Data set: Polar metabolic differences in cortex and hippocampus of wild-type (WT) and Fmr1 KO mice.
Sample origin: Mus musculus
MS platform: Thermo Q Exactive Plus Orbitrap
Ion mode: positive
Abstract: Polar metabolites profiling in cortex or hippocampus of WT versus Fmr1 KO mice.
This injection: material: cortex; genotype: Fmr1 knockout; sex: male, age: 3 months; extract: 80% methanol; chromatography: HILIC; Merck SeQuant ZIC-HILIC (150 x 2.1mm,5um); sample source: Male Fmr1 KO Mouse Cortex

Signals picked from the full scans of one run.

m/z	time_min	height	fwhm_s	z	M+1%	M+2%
744.536	2.11	1.8e5	9	-	-	-
749.894	2.11	1.6e5	6	-	-	-
789.311	2.11	1.5e5	13	-	-	-
682.086	2.11	1.2e5	10	-	-	-
782.014	2.11	1.1e5	10	-	-	-
625.288	2.11	1.1e5	10	-	-	-
714.472	2.11	1.0e5	15	-	-	-
781.915	2.11	9.7e4	10	-	-	-
195.123	2.14	5.3e5	25	1	9	-
652.301	2.14	3.3e5	7	-	-	-
681.904	2.14	3.2e5	9	-	-	-
681.859	2.14	2.7e5	9	-	-	-
652.127	2.14	2.3e5	10	-	-	-
652.431	2.14	2.3e5	7	-	-	-
681.995	2.14	2.3e5	12	-	-	-
750.145	2.14	2.2e5	10	-	-	-
652.388	2.14	2.2e5	10	-	-	-
781.764	2.14	2.1e5	10	-	-	-
652.476	2.14	2.0e5	9	-	-	-
625.247	2.14	1.8e5	7	-	-	-
710.786	2.14	1.8e5	10	-	-	-
714.518	2.14	1.6e5	4	-	-	-
710.831	2.14	1.5e5	12	-	-	-
744.632	2.14	1.4e5	12	-	-	-
744.490	2.14	1.4e5	7	-	-	-
192.160	2.14	1.1e5	16	-	-	-
652.562	2.14	1.1e5	15	-	-	-
683.858	2.14	1.1e5	10	-	-	-
781.663	2.14	1.0e5	15	-	-	-
212.105	2.14	9.5e4	13	-	-	-
308.091	2.16	3.1e5	34	-	-	-
652.344	2.16	2.1e5	10	-	-	-
652.171	2.16	1.8e5	16	-	-	-
789.519	2.16	1.7e5	10	-	-	-
714.234	2.16	1.4e5	10	3	119	-
625.206	2.16	1.4e5	13	-	-	-
149.074	2.16	1.3e5	20	-	-	-
750.044	2.16	9.8e4	9	-	-	-
174.112	2.16	7.6e4	42	-	-	-
249.127	2.19	3.4e5	22	-	-	-
